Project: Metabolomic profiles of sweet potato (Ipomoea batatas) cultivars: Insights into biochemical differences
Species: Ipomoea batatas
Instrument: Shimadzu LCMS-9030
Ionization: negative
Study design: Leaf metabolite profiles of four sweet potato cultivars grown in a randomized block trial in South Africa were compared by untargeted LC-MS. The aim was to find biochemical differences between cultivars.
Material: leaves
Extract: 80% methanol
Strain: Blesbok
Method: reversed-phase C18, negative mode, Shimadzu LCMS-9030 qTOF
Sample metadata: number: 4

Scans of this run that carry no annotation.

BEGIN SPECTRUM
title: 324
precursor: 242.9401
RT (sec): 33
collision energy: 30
ProductMz & RA \\
114.988 & 1000 \\
130.983 & 193 \\
END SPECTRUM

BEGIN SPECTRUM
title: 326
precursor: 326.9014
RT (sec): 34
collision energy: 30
ProductMz & RA \\
114.988 & 1000 \\
130.984 & 168 \\
158.980 & 128 \\
END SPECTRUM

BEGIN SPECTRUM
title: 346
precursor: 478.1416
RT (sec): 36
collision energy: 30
ProductMz & RA \\
135.921 & 1000 \\
END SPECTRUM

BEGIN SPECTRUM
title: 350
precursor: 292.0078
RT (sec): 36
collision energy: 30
ProductMz & RA \\
191.056 & 1000 \\
127.039 & 144 \\
109.029 & 52 \\
171.030 & 42 \\
END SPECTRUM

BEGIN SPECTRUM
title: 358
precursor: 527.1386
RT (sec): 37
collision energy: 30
ProductMz & RA \\
185.021 & 1000 \\
110.985 & 178 \\
END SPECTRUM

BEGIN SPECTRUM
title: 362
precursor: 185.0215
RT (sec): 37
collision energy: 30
ProductMz & RA \\
110.986 & 1000 \\
END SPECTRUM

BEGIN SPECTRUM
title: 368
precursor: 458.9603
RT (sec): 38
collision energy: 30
ProductMz & RA \\
111.008 & 1000 \\
191.020 & 875 \\
191.060 & 187 \\
111.546 & 129 \\
END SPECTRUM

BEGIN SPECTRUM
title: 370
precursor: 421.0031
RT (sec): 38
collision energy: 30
ProductMz & RA \\
111.008 & 1000 \\
191.055 & 493 \\
191.018 & 394 \\
129.018 & 111 \\
END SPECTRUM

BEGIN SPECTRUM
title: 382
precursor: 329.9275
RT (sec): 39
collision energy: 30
ProductMz & RA \\
119.030 & 1000 \\
END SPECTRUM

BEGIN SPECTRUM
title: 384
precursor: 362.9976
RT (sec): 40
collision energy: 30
ProductMz & RA \\
111.008 & 1000 \\
115.003 & 143 \\
191.018 & 91 \\
133.014 & 57 \\
END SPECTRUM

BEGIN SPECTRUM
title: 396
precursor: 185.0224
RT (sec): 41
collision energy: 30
ProductMz & RA \\
110.986 & 1000 \\
END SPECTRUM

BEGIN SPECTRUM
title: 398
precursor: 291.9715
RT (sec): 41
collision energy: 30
ProductMz & RA \\
111.009 & 1000 \\
191.056 & 720 \\
END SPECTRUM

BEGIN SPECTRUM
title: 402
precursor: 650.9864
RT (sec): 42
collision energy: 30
ProductMz & RA \\
191.020 & 1000 \\
111.008 & 116 \\
458.957 & 107 \\
END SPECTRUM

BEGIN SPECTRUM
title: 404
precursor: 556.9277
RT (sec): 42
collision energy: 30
ProductMz & RA \\
191.020 & 1000 \\
111.010 & 174 \\
END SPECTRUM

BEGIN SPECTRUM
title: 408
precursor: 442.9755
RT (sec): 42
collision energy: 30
ProductMz & RA \\
126.989 & 1000 \\
308.988 & 918 \\
168.999 & 875 \\
234.949 & 832 \\
338.962 & 639 \\
222.987 & 495 \\
111.008 & 416 \\
191.019 & 325 \\
276.962 & 300 \\
212.988 & 214 \\
191.054 & 211 \\
196.171 & 105 \\
END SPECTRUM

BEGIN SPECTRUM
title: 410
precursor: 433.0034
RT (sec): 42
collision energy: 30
ProductMz & RA \\
111.009 & 1000 \\
191.021 & 648 \\
END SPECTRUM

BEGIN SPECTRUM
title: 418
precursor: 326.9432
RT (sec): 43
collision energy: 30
ProductMz & RA \\
111.009 & 1000 \\
191.055 & 166 \\
END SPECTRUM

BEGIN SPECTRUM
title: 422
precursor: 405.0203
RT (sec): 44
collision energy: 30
ProductMz & RA \\
125.009 & 1000 \\
196.994 & 957 \\
168.999 & 770 \\
111.008 & 566 \\
167.019 & 254 \\
191.019 & 173 \\
220.994 & 114 \\
END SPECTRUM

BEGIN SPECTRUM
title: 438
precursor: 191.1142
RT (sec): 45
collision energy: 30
ProductMz & RA \\
111.008 & 1000 \\
108.021 & 59 \\
109.028 & 58 \\
END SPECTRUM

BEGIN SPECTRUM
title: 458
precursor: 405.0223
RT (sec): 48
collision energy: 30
ProductMz & RA \\
125.009 & 1000 \\
191.018 & 798 \\
196.993 & 558 \\
111.008 & 543 \\
168.999 & 539 \\
195.016 & 217 \\
END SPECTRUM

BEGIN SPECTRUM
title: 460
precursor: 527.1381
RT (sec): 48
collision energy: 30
ProductMz & RA \\
185.022 & 1000 \\
END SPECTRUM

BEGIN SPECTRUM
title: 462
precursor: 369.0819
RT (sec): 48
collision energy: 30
ProductMz & RA \\
207.052 & 1000 \\
END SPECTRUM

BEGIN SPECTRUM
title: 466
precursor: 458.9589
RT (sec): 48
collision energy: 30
ProductMz & RA \\
111.008 & 1000 \\
191.018 & 378 \\
191.055 & 273 \\
117.018 & 214 \\
END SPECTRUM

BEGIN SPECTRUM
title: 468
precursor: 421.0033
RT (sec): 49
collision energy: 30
ProductMz & RA \\
111.008 & 1000 \\
191.019 & 366 \\
129.018 & 190 \\
111.073 & 38 \\
END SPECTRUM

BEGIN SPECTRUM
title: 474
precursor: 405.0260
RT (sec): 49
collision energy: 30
ProductMz & RA \\
111.008 & 1000 \\
191.019 & 615 \\
125.009 & 453 \\
196.994 & 322 \\
168.999 & 253 \\
368.141 & 69 \\
END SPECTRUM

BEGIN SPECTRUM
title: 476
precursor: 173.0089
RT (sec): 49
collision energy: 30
ProductMz & RA \\
116.041 & 1000 \\
END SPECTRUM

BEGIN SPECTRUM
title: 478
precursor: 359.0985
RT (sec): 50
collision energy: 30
ProductMz & RA \\
135.045 & 1000 \\
END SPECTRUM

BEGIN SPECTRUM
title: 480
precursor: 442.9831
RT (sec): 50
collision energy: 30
ProductMz & RA \\
234.953 & 1000 \\
111.009 & 989 \\
126.989 & 793 \\
END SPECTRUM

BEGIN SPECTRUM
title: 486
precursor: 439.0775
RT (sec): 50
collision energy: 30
ProductMz & RA \\
288.672 & 1000 \\
END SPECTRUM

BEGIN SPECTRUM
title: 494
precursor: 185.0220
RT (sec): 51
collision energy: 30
ProductMz & RA \\
110.984 & 1000 \\
END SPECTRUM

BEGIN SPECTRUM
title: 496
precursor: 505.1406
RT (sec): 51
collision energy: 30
ProductMz & RA \\
461.266 & 1000 \\
END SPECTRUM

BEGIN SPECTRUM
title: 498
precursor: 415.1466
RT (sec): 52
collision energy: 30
ProductMz & RA \\
111.008 & 1000 \\
END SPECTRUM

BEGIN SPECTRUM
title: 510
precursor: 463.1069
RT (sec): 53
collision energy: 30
ProductMz & RA \\
168.005 & 1000 \\
463.107 & 505 \\
END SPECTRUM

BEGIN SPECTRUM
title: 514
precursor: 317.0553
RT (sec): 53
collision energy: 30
ProductMz & RA \\
164.987 & 1000 \\
317.058 & 895 \\
END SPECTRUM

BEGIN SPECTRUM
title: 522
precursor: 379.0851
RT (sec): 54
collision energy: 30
ProductMz & RA \\
226.852 & 1000 \\
END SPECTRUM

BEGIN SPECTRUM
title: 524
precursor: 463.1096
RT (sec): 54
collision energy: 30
ProductMz & RA \\
463.112 & 1000 \\
168.005 & 423 \\
END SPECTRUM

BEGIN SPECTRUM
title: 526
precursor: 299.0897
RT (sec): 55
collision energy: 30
ProductMz & RA \\
126.904 & 1000 \\
END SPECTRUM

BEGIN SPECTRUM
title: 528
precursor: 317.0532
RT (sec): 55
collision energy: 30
ProductMz & RA \\
164.988 & 1000 \\
END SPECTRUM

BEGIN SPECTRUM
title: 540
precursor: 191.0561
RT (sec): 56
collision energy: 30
ProductMz & RA \\
111.008 & 1000 \\
END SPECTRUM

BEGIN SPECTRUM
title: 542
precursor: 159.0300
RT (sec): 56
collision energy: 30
ProductMz & RA \\
149.535 & 1000 \\
END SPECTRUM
